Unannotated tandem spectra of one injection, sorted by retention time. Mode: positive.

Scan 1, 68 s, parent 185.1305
79.0544, 11 | 84.9588, 44 | 88.9311, 9 | 89.9400, 10 | 97.9689, 100 | 98.9853, 10 | 100.9302, 14 | 113.9654, 24 | 118.9411, 29 | 168.0683, 9

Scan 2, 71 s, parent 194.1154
82.9426, 5 | 102.9482, 6 | 104.9639, 5 | 107.0506, 47 | 108.0593, 5 | 118.9425, 5 | 135.0441, 100 | 136.0452, 13 | 154.9403, 6 | 154.9750, 5

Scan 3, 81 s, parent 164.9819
84.9592, 100 | 91.0568, 10 | 99.0018, 10 | 102.9700, 15 | 103.0585, 17 | 104.0567, 8 | 106.9604, 9 | 120.0801, 45 | 122.0671, 8 | 133.9787, 10

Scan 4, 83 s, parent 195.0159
107.0461, 25 | 114.9576, 9 | 135.0441, 100 | 139.0178, 12 | 143.9462, 8 | 149.9344, 9 | 160.1098, 10 | 166.1178, 8 | 174.9867, 9 | 193.0246, 7

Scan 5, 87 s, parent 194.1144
82.9422, 10 | 84.0696, 8 | 98.0578, 13 | 107.0496, 35 | 109.0681, 9 | 114.9596, 8 | 128.9393, 9 | 135.0434, 100 | 149.1099, 8 | 152.9380, 10

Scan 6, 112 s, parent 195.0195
90.9507, 6 | 105.0445, 9 | 107.0485, 35 | 108.0521, 8 | 116.9606, 6 | 133.0301, 8 | 135.0439, 100 | 136.0472, 11 | 139.0332, 7 | 141.0681, 7

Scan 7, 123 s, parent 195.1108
77.0374, 7 | 79.0531, 6 | 83.9760, 9 | 107.0502, 28 | 108.0492, 6 | 109.1012, 5 | 135.0437, 100 | 136.0475, 6 | 136.9510, 6 | 152.9555, 5

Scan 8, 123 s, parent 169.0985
78.9942, 8 | 84.9591, 100 | 88.9855, 12 | 116.9678, 11 | 120.9819, 10 | 124.9686, 8 | 131.0013, 8 | 151.9734, 15 | 154.9873, 9 | 169.0957, 17

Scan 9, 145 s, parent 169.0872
84.9589, 100 | 85.9647, 7 | 88.9805, 8 | 90.9041, 8 | 95.0493, 10 | 117.0131, 10 | 122.0726, 8 | 125.1195, 7 | 127.0463, 6 | 140.0194, 8

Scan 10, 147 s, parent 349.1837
137.0410, 10 | 169.0146, 9 | 170.1059, 12 | 170.9409, 8 | 198.9344, 11 | 224.8910, 9 | 243.9140, 15 | 310.0311, 12 | 326.9693, 12 | 349.1826, 100

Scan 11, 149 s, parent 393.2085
143.0030, 8 | 171.0558, 8 | 224.9401, 7 | 227.0299, 7 | 265.9498, 7 | 299.2199, 8 | 316.9815, 8 | 367.1654, 9 | 378.1577, 10 | 393.2068, 100

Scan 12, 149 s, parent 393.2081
84.9587, 8 | 90.9761, 8 | 120.0812, 8 | 269.1603, 7 | 284.9776, 7 | 290.8935, 8 | 304.9332, 7 | 372.8132, 11 | 377.3975, 7 | 393.2089, 100

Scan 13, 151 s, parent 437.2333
83.0087, 18 | 134.8900, 10 | 160.9575, 14 | 231.9332, 12 | 281.0876, 10 | 318.8868, 13 | 318.9264, 18 | 327.0584, 14 | 378.8638, 13 | 437.2342, 100

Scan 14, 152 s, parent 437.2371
114.9481, 8 | 228.9885, 10 | 240.1074, 9 | 263.1433, 10 | 287.0059, 10 | 303.0138, 8 | 315.8459, 13 | 321.0141, 8 | 396.8773, 10 | 437.2352, 100

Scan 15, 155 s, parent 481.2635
194.9244, 10 | 214.9167, 10 | 227.8306, 12 | 254.0564, 9 | 284.8622, 9 | 303.9698, 10 | 401.4506, 11 | 458.4711, 11 | 476.8549, 9 | 481.2613, 100

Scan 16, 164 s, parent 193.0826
92.8997, 8 | 98.9726, 8 | 107.0484, 56 | 108.0510, 23 | 108.0830, 11 | 116.9706, 12 | 135.0455, 100 | 136.0498, 10 | 188.9286, 8 | 191.0149, 8

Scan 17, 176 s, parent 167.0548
84.9591, 100 | 85.0769, 4 | 98.0592, 9 | 102.9678, 7 | 103.0526, 7 | 108.9485, 5 | 120.0796, 24 | 122.0822, 13 | 125.9879, 5 | 136.9479, 5

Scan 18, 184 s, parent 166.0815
78.0443, 8 | 83.9738, 5 | 84.9587, 100 | 92.9425, 6 | 93.0674, 7 | 102.9669, 6 | 103.0561, 15 | 120.0817, 64 | 122.0364, 9 | 142.9819, 8

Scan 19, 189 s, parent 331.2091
84.0795, 10 | 91.0551, 12 | 162.9214, 15 | 178.0134, 12 | 178.9382, 14 | 222.8971, 10 | 224.9758, 12 | 287.8973, 11 | 306.9346, 10 | 331.2084, 100

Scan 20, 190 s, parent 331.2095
83.0886, 10 | 130.9996, 10 | 220.9034, 10 | 256.9482, 13 | 257.8973, 10 | 262.1041, 9 | 268.9973, 10 | 275.0970, 10 | 329.0800, 9 | 331.2098, 100

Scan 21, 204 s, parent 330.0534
108.0453, 100 | 156.0116, 43 | 177.0464, 59 | 206.9332, 53 | 262.9401, 62 | 267.0420, 90 | 306.9039, 64 | 311.0829, 57 | 313.0968, 44 | 318.3848, 44

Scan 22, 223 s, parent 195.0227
84.9601, 9 | 107.0526, 14 | 108.0515, 8 | 135.0435, 100 | 136.0458, 14 | 147.9188, 7 | 149.1017, 8 | 170.9788, 11 | 177.0207, 9 | 183.0481, 7

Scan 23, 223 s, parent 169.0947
84.9593, 100 | 88.9080, 7 | 97.0061, 8 | 100.9872, 9 | 102.9753, 11 | 107.0590, 6 | 110.0681, 13 | 139.0049, 7 | 149.0104, 9

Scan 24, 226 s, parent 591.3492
105.0687, 7 | 117.0676, 5 | 191.0829, 4 | 233.1315, 23 | 234.1333, 6 | 278.1905, 100 | 279.1929, 35 | 280.1982, 5

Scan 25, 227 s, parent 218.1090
97.9908, 13 | 103.0528, 9 | 131.0050, 18 | 169.0203, 9 | 170.9638, 8 | 202.0760, 27 | 203.0865, 100 | 215.0882, 9 | 216.0897, 27 | 218.1063, 46

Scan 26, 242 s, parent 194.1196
84.9590, 24 | 91.0552, 11 | 105.0323, 9 | 107.0483, 100 | 108.0532, 13 | 108.9862, 10 | 134.9795, 9 | 135.0444, 100 | 136.0473, 20 | 194.1164, 14

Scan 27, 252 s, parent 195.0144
91.0563, 7 | 107.0491, 37 | 108.0498, 15 | 131.0043, 11 | 135.0163, 7 | 135.0446, 100 | 136.0455, 12 | 143.9973, 9 | 166.0784, 8 | 174.9675, 7

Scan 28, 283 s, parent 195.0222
107.0491, 90 | 108.9538, 10 | 130.9201, 11 | 135.0420, 100 | 135.0913, 10 | 144.9439, 13 | 149.9419, 12 | 150.9750, 14 | 170.9672, 12 | 189.0417, 9

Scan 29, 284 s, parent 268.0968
98.9912, 11 | 131.0033, 11 | 177.9776, 11 | 184.1155, 15 | 188.9175, 17 | 212.1064, 30 | 224.8969, 11 | 230.9251, 11 | 258.9351, 12 | 268.0942, 100

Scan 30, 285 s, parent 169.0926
84.9598, 100 | 86.9642, 5 | 88.9573, 9 | 109.0443, 8 | 123.0125, 17 | 123.0333, 5 | 130.0710, 6

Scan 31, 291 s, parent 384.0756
83.0566, 27 | 268.0953, 47 | 280.0630, 29 | 298.0811, 36 | 310.0791, 54 | 317.0907, 36 | 322.1053, 64 | 334.0934, 80 | 346.0960, 60 | 384.0752, 100

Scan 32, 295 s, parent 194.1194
83.9309, 7 | 107.0492, 100 | 122.9942, 7 | 134.0707, 7 | 135.0442, 65 | 136.0460, 7 | 141.1355, 8 | 169.1400, 7 | 177.0645, 7 | 194.1160, 29

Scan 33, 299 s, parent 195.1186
90.0477, 8 | 107.0480, 53 | 116.9844, 10 | 135.0427, 100 | 136.0498, 22 | 141.0229, 9 | 154.0779, 11 | 166.9399, 8 | 169.1288, 12 | 188.9378, 9

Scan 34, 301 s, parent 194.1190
77.0403, 11 | 102.9770, 9 | 107.0492, 97 | 112.0107, 8 | 116.9248, 8 | 131.9211, 8 | 132.9691, 13 | 135.0440, 100 | 150.9345, 8 | 158.0166, 7

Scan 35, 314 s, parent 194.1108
90.9728, 10 | 97.9913, 8 | 100.9909, 10 | 107.0501, 30 | 135.0441, 100 | 135.0906, 10 | 136.0504, 14 | 165.9946, 12 | 180.9247, 10 | 194.1126, 20

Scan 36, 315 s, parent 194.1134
80.0551, 6 | 99.0025, 7 | 107.0491, 100 | 112.9907, 5 | 135.0433, 97 | 136.0476, 18 | 144.0022, 6 | 149.0867, 6 | 162.0219, 7 | 177.0949, 6

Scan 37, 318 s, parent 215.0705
84.9597, 100 | 84.9965, 52 | 114.1321, 30 | 125.9886, 38 | 152.9754, 34 | 163.0306, 35 | 176.9754, 30 | 178.0834, 38 | 184.1180, 39 | 190.0508, 35

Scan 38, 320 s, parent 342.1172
268.0970, 100 | 269.0988, 34 | 285.0141, 8 | 286.1157, 13 | 314.0835, 50 | 328.1047, 40 | 333.1103, 25 | 334.1055, 10 | 335.0998, 10 | 342.1200, 49

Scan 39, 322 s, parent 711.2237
336.1210, 13 | 337.1243, 5 | 388.0681, 3 | 398.0916, 65 | 399.0932, 14 | 416.1015, 100 | 417.1053, 21 | 418.1043, 4

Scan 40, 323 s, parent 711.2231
336.1207, 13 | 337.1248, 3 | 388.0685, 4 | 398.0909, 66 | 399.0937, 13 | 416.1021, 100 | 417.1044, 24 | 418.1082, 4

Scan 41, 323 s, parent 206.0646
84.9595, 44 | 84.9957, 91 | 103.0066, 80 | 121.0162, 32 | 172.0342, 17 | 182.0552, 22 | 184.1104, 100 | 190.0508, 17 | 196.1151, 28 | 199.0485, 39

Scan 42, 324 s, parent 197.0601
88.9834, 60 | 91.0546, 100 | 93.0189, 50 | 103.0102, 50 | 111.0553, 58 | 117.9323, 58 | 132.9536, 62 | 137.0714, 58 | 146.9448, 60 | 184.1098, 54

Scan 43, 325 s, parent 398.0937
268.0976, 92 | 276.0914, 50 | 294.0996, 61 | 298.0721, 88 | 316.0909, 97 | 334.0986, 100 | 336.1183, 62 | 346.0953, 35 | 388.0717, 39 | 398.0911, 80

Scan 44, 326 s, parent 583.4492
128.9527, 4 | 159.9665, 3 | 244.9171, 3 | 250.9690, 4 | 270.2578, 4 | 270.3149, 100 | 271.3201, 16 | 308.0841, 3 | 336.1231, 13 | 404.8689, 4

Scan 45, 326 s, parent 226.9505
86.0928, 54 | 90.9750, 50 | 103.0075, 72 | 131.0025, 55 | 136.9622, 48 | 169.0196, 56 | 184.1135, 64 | 185.1192, 51 | 192.2217, 49 | 212.1049, 100

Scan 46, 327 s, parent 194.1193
97.9919, 7 | 107.0484, 36 | 113.9391, 8 | 122.0204, 9 | 135.0428, 100 | 135.9082, 7 | 143.0083, 8 | 167.8766, 7 | 184.1100, 14 | 192.1737, 6

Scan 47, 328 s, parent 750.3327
82.9453, 9 | 185.1709, 7 | 264.9318, 6 | 292.8706, 6 | 336.0604, 8 | 336.1225, 100 | 337.1299, 26 | 437.1946, 19 | 464.8929, 7 | 600.6841, 6

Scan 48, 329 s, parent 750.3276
128.9512, 5 | 153.0522, 5 | 226.9512, 6 | 308.9628, 3 | 336.1207, 100 | 337.1237, 18 | 338.1261, 6 | 353.0623, 4 | 437.1963, 20 | 438.1996, 9

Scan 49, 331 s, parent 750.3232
336.1203, 100 | 337.1243, 11 | 437.1941, 21 | 438.1967, 6

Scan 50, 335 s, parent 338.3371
109.1004, 5 | 121.1033, 5 | 157.0355, 3 | 198.9864, 4 | 207.9812, 4 | 229.0500, 3 | 260.0511, 4 | 280.9452, 5 | 308.0914, 16 | 336.1197, 100

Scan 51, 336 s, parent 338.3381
308.0870, 10 | 336.1213, 100

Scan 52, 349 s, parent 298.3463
102.1283, 6 | 140.0654, 6 | 170.9680, 6 | 186.2215, 76 | 187.2250, 9 | 232.9306, 6 | 239.0611, 6 | 268.0932, 6 | 282.2273, 7 | 298.3493, 100

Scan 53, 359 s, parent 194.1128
107.0481, 47 | 108.0823, 10 | 135.0429, 100 | 135.0891, 9 | 136.0540, 12 | 142.0998, 8 | 144.0527, 8 | 150.1102, 10 | 152.0847, 14 | 179.0975, 8

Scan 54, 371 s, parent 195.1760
105.0420, 8 | 105.0684, 8 | 107.0499, 53 | 109.0647, 9 | 124.1084, 15 | 135.0429, 100 | 136.0483, 24 | 152.9412, 13 | 156.9614, 9 | 177.1398, 9

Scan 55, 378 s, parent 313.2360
158.9630, 8 | 212.1026, 21 | 215.2222, 8 | 249.2214, 10 | 268.0966, 100 | 269.1005, 25 | 270.1976, 8 | 286.1031, 20 | 287.1071, 14 | 297.1894, 9

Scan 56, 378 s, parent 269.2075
80.9465, 58 | 169.1002, 71 | 174.9021, 75 | 213.1357, 100 | 222.1421, 85 | 229.2011, 83

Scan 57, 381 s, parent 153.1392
82.0647, 10 | 84.0569, 8 | 96.0822, 12 | 99.0892, 18 | 110.0734, 9 | 111.0917, 14 | 153.1407, 100

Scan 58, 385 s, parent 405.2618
133.9895, 7 | 160.0457, 10 | 175.1383, 9 | 247.0811, 11 | 311.2905, 6 | 336.1165, 10 | 403.2903, 7 | 405.2639, 100

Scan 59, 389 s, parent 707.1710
200.9504, 23 | 226.9513, 47 | 293.1672, 14 | 301.9825, 13 | 310.9126, 21 | 336.9293, 14 | 394.9123, 13 | 426.1215, 13 | 644.0226, 13 | 707.1661, 100

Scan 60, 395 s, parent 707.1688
110.0110, 7 | 227.9513, 7 | 284.1674, 7 | 299.0615, 9 | 346.7835, 7 | 348.7884, 7 | 430.9184, 9 | 438.1915, 11 | 643.9992, 10 | 707.1636, 100

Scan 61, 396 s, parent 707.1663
90.9766, 8 | 127.0164, 5 | 242.8557, 5 | 336.8196, 5 | 364.8599, 5 | 368.3806, 4 | 437.1885, 6 | 591.1390, 5 | 661.2529, 4 | 707.1670, 100

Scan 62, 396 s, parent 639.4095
90.9768, 14 | 120.9867, 10 | 124.0790, 10 | 184.8884, 25 | 200.9533, 12 | 298.8655, 10 | 360.3248, 9 | 554.3134, 12 | 615.8139, 10 | 639.4031, 100

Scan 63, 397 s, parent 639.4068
184.8882, 21 | 226.9484, 34 | 238.9279, 9 | 245.8384, 11 | 331.1705, 10 | 440.7879, 11 | 493.2979, 11 | 519.2961, 12 | 636.2293, 11 | 639.4050, 100

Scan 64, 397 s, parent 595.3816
186.8869, 10 | 226.9669, 14 | 254.2448, 10 | 283.1698, 10 | 307.1180, 11 | 320.8596, 17 | 341.8463, 9 | 424.2550, 13 | 579.5134, 10 | 595.3818, 100

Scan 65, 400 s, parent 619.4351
308.3499, 9 | 413.9673, 17 | 415.9678, 11 | 455.9862, 21 | 475.9877, 17 | 478.0045, 18 | 479.0186, 8 | 540.0069, 100 | 558.0229, 39 | 619.4439, 22

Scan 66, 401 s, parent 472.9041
107.0862, 22 | 138.9057, 11 | 200.9536, 100 | 242.8602, 15 | 284.8637, 13 | 319.2211, 13 | 371.1525, 19 | 387.1810, 14 | 470.2152, 12 | 470.3834, 12

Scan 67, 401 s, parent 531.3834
128.9511, 19 | 150.9996, 10 | 192.9232, 10 | 198.0785, 10 | 200.9523, 9 | 262.8648, 9 | 282.8768, 10 | 529.3680, 9 | 529.5861, 16 | 531.3853, 100

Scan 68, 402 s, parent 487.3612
80.9487, 10 | 90.9757, 18 | 148.9348, 13 | 149.1289, 10 | 200.2000, 30 | 226.9531, 12 | 256.2631, 27 | 283.2702, 13 | 312.2896, 19 | 487.3598, 100

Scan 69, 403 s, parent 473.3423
90.9767, 5 | 128.9520, 7 | 135.0073, 10 | 135.1133, 7 | 200.9503, 5 | 271.2014, 7 | 291.1378, 5 | 425.1673, 5 | 471.2477, 5 | 473.3470, 100

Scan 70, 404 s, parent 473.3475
171.0777, 10 | 182.8964, 10 | 200.9531, 87 | 214.2496, 15 | 226.8737, 7 | 226.9498, 9 | 265.8780, 9 | 307.1581, 5 | 456.1988, 5 | 473.3427, 100

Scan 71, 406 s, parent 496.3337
83.0594, 17 | 90.9767, 23 | 158.9604, 47 | 184.8879, 12 | 209.0789, 10 | 226.9526, 100 | 291.1151, 11 | 357.8967, 10 | 461.3218, 10 | 496.3384, 41

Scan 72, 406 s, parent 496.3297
84.0654, 8 | 90.9772, 79 | 158.9613, 36 | 159.1010, 8 | 184.8829, 9 | 226.8791, 8 | 226.9497, 100 | 426.3062, 10 | 488.2766, 10 | 496.3270, 57

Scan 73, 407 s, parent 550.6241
85.1019, 8 | 184.9728, 8 | 210.0611, 8 | 225.0009, 8 | 302.8671, 9 | 311.2599, 8 | 347.2504, 10 | 448.3236, 7 | 548.3654, 7 | 550.6305, 100

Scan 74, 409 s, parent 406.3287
83.0587, 10 | 138.9431, 7 | 160.1223, 11 | 200.9585, 15 | 266.1707, 8 | 269.0764, 11 | 300.0379, 8 | 344.8095, 5 | 345.0287, 8 | 406.3281, 100

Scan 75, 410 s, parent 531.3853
90.9753, 14 | 158.9655, 13 | 200.9503, 22 | 217.0446, 7 | 226.9476, 8 | 299.0591, 5 | 397.1804, 5 | 495.3203, 8 | 528.3663, 8 | 531.3837, 100

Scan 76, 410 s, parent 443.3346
97.1011, 8 | 128.9508, 17 | 142.9427, 10 | 198.1831, 9 | 225.0445, 9 | 230.2437, 8 | 360.0249, 9 | 382.9727, 7 | 441.3483, 11 | 443.3329, 100

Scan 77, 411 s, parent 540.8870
90.9779, 8 | 200.9503, 100 | 226.9496, 11 | 252.8741, 7 | 256.2635, 14 | 283.2628, 18 | 284.2930, 10 | 285.2943, 6 | 311.2987, 14 | 336.9282, 10

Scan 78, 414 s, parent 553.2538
158.9653, 12 | 197.0865, 6 | 255.0653, 8 | 292.9094, 6 | 298.3482, 16 | 420.1801, 12 | 505.0013, 6 | 550.6284, 100 | 551.6335, 70 | 553.2573, 89

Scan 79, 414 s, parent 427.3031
90.9766, 100 | 151.0275, 9 | 158.9628, 74 | 184.8933, 11 | 222.0929, 4 | 226.9516, 41 | 311.2913, 5 | 329.1606, 7 | 425.3808, 8 | 427.3032, 95

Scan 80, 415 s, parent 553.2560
128.9546, 5 | 158.9621, 4 | 285.0103, 4 | 298.3417, 6 | 419.1921, 6 | 419.3083, 4 | 504.0457, 4 | 550.6312, 56 | 551.6346, 26 | 553.2552, 100

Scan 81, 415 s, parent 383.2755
111.0295, 8 | 161.1337, 12 | 163.1465, 7 | 164.0777, 6 | 182.8983, 6 | 210.0814, 5 | 245.1189, 5 | 337.2265, 5 | 381.2047, 8 | 383.2766, 100

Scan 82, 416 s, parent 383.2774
184.8863, 7 | 193.2028, 6 | 222.1516, 4 | 250.1749, 7 | 254.9818, 5 | 268.0926, 6 | 295.1878, 6 | 307.1381, 4 | 315.1977, 9 | 383.2754, 100

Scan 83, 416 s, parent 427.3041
90.9764, 100 | 135.0347, 10 | 158.9641, 72 | 164.9183, 9 | 171.0041, 11 | 184.8881, 17 | 212.0498, 9 | 226.9586, 16 | 425.2885, 27 | 427.3039, 85

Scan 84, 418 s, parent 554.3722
83.0591, 16 | 90.9735, 16 | 158.9687, 16 | 200.9516, 26 | 216.9319, 21 | 226.9494, 33 | 550.6347, 16 | 551.6339, 100 | 552.6199, 19 | 554.3726, 68

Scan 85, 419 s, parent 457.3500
119.0864, 10 | 127.1106, 10 | 182.8933, 11 | 184.8882, 60 | 307.2546, 17 | 353.0820, 11 | 367.2070, 10 | 399.2687, 12 | 455.3376, 11 | 457.3502, 100

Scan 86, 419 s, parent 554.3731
158.9620, 22 | 200.9496, 26 | 215.0051, 10 | 216.9219, 39 | 226.9476, 26 | 252.8701, 10 | 302.8186, 11 | 486.9744, 18 | 551.6310, 77 | 554.3651, 100

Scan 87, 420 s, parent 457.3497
80.9468, 8 | 83.0608, 10 | 153.0660, 8 | 155.0418, 11 | 184.8797, 12 | 185.8918, 9 | 218.2129, 8 | 383.2790, 9 | 455.3267, 8 | 457.3482, 100

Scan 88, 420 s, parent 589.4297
184.8865, 10 | 226.9453, 5 | 250.2121, 6 | 252.8767, 13 | 394.8663, 4 | 447.3589, 4 | 450.9594, 4 | 545.1898, 4 | 586.5814, 4 | 589.4274, 100

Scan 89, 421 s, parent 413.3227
116.0674, 6 | 140.0687, 6 | 140.9696, 7 | 221.1010, 6 | 244.0162, 6 | 288.1445, 8 | 371.1640, 10 | 375.3028, 6 | 411.3152, 7 | 413.3251, 100

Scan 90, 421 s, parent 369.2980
85.0770, 9 | 181.0826, 6 | 184.8867, 11 | 185.8878, 6 | 284.2919, 13 | 311.2908, 6 | 367.1910, 5 | 369.2958, 100

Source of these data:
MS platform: maXis
Preparation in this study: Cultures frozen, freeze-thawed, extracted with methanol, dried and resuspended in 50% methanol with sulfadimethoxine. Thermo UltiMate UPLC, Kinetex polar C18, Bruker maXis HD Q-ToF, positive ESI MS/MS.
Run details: method: polar C18 reverse phase, positive ESI, maXis Q-ToF; run type: pooled QC
Study: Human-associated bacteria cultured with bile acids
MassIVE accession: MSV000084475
